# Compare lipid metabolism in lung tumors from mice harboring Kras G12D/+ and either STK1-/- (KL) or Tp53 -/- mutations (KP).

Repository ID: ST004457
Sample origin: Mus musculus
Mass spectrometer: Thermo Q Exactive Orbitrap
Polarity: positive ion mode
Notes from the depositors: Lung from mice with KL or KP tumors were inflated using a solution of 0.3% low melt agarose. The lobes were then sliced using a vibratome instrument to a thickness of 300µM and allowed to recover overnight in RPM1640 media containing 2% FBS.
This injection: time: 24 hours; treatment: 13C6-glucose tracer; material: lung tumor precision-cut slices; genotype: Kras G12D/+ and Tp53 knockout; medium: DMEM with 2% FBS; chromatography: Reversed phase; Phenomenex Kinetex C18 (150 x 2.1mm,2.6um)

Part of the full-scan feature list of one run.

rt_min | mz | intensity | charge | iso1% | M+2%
14.39 | 666.619 | 1.3e8 | 1 | 49 | 12
14.40 | 840.708 | 2.1e7 | - | - | -
14.42 | 671.574 | 8.8e6 | 1 | 49 | -
14.45 | 817.716 | 1.6e8 | 1 | 50 | 25
14.45 | 674.645 | 3.5e7 | 1 | 49 | 14
14.45 | 656.634 | 2.3e7 | 1 | 41 | 13
14.45 | 766.692 | 1.4e7 | 1 | 53 | -
14.45 | 887.781 | 9.7e6 | 1 | 64 | 19
14.46 | 821.730 | 1.2e7 | 1 | 51 | 52
14.48 | 624.630 | 3.0e7 | 1 | 43 | 25
14.50 | 640.588 | 2.3e7 | 1 | 44 | 12
14.50 | 605.551 | 2.0e7 | 1 | 43 | 10
14.50 | 866.724 | 1.1e7 | - | - | -
14.52 | 668.655 | 1.2e7 | 1 | 49 | 14
14.52 | 884.771 | 9.7e6 | - | - | -
14.54 | 829.716 | 3.2e7 | 1 | 55 | -
14.55 | 598.577 | 9.5e6 | 1 | 41 | 11
14.57 | 650.645 | 9.2e7 | 1 | 49 | 17
14.59 | 975.812 | 1.9e7 | 1 | 59 | 25
14.59 | 894.696 | 1.0e7 | 1 | 57 | -
14.60 | 636.629 | 3.0e7 | 1 | 45 | 13
14.60 | 972.802 | 2.9e7 | 1 | 70 | 27
14.60 | 618.619 | 2.4e7 | 1 | 46 | 14
14.67 | 990.755 | 9.2e6 | 1 | 75 | 28
14.68 | 870.695 | 1.1e7 | 1 | 57 | 26
14.70 | 948.802 | 2.3e7 | - | - | -
14.70 | 916.739 | 1.0e7 | 1 | 70 | -
14.71 | 877.806 | 4.6e7 | - | - | -
14.71 | 856.776 | 1.4e7 | 1 | 57 | 19
14.71 | 926.818 | 1.2e7 | - | - | -
14.78 | 901.795 | 1.9e8 | 1 | 49 | 15
14.78 | 876.802 | 7.5e7 | - | - | -
14.78 | 878.809 | 1.5e7 | - | - | -
14.79 | 898.785 | 2.5e8 | - | - | -
14.83 | 840.729 | 1.2e7 | 1 | 52 | -
14.84 | 860.771 | 1.5e7 | - | - | -
14.84 | 863.781 | 1.6e7 | - | - | -
14.84 | 846.749 | 1.4e7 | 1 | 54 | 39
14.85 | 816.708 | 3.1e7 | - | - | -
14.85 | 837.805 | 1.1e7 | - | - | -
14.85 | 829.778 | 9.9e6 | - | - | -
14.88 | 835.798 | 1.4e7 | 1 | 56 | -
14.88 | 833.791 | 1.4e7 | - | - | -
14.91 | 825.765 | 2.4e8 | 1 | 53 | 17
14.91 | 831.785 | 1.2e7 | 1 | 75 | -
14.91 | 834.795 | 9.9e6 | - | - | -
15.00 | 896.771 | 2.7e8 | 1 | 62 | -
15.00 | 843.731 | 1.4e8 | 1 | 55 | 19
15.03 | 900.785 | 2.8e8 | - | - | -
15.03 | 904.735 | 1.4e7 | - | - | -
15.07 | 899.782 | 4.9e8 | - | - | -
15.07 | 792.708 | 3.6e7 | 1 | 56 | 16
15.08 | 650.645 | 2.7e8 | 1 | 47 | 18
15.08 | 632.634 | 2.3e8 | 1 | 46 | 18
15.08 | 654.658 | 2.0e7 | 1 | 39 | 58
15.08 | 636.647 | 1.6e7 | 1 | 41 | -
15.08 | 638.654 | 1.0e7 | 1 | 42 | -
15.09 | 909.813 | 1.2e7 | - | - | -
15.09 | 907.807 | 1.1e7 | - | - | -
15.09 | 911.820 | 1.0e7 | 1 | 48 | 56
15.13 | 905.800 | 9.0e6 | - | - | -
15.15 | 599.504 | 1.4e7 | 1 | 44 | -
15.16 | 966.755 | 1.2e7 | 1 | 66 | 27
15.16 | 1449.981 | 1.0e7 | 1 | 91 | 41
15.17 | 676.660 | 5.8e7 | 1 | 45 | 14
15.17 | 658.650 | 4.0e7 | 1 | 47 | 15
15.17 | 1467.008 | 1.4e7 | 1 | 97 | 44
15.17 | 846.695 | 9.0e6 | - | - | -
15.23 | 868.740 | 9.9e6 | 1 | 71 | 28
15.24 | 822.755 | 1.9e8 | 1 | 57 | 20
15.34 | 872.711 | 1.3e7 | - | - | -
15.35 | 916.739 | 2.9e7 | 1 | 65 | 23
15.38 | 878.809 | 1.4e7 | - | - | -
15.41 | 882.791 | 7.3e7 | 1 | 62 | 19
15.41 | 876.802 | 7.2e7 | 1 | 65 | -
15.41 | 902.799 | 6.7e7 | 1 | 35 | -
15.41 | 951.812 | 2.5e7 | 1 | 55 | 22
15.41 | 943.758 | 2.0e7 | - | - | -
15.41 | 866.724 | 1.2e7 | 1 | 60 | -
15.44 | 942.755 | 3.2e7 | - | - | -
15.48 | 652.661 | 9.2e7 | 1 | 51 | 26
15.48 | 656.674 | 1.1e7 | 1 | 43 | 63
15.49 | 785.739 | 1.7e7 | - | - | -
15.50 | 842.724 | 2.7e7 | - | - | -
15.51 | 904.832 | 1.5e7 | 1 | 59 | 24
15.57 | 678.676 | 9.9e6 | 1 | 47 | 21
15.59 | 819.727 | 2.0e7 | 1 | 31 | -
15.63 | 664.660 | 1.2e7 | 1 | 48 | 17
15.64 | 892.739 | 4.5e7 | 1 | 62 | -
15.64 | 818.724 | 3.8e7 | - | - | -
15.66 | 692.634 | 2.8e7 | 1 | 54 | -
15.73 | 1469.023 | 1.2e7 | - | - | -
15.74 | 742.650 | 1.1e7 | 1 | 54 | -
15.75 | 1451.996 | 9.5e6 | 1 | 89 | -
15.76 | 1470.026 | 1.1e7 | - | - | -
15.79 | 875.780 | 6.4e8 | 1 | 57 | 18
15.79 | 922.786 | 1.6e8 | 1 | 68 | -
15.79 | 975.812 | 1.9e7 | 1 | 64 | -
15.79 | 881.738 | 1.1e7 | 1 | 33 | -
15.81 | 878.789 | 2.4e7 | - | - | -
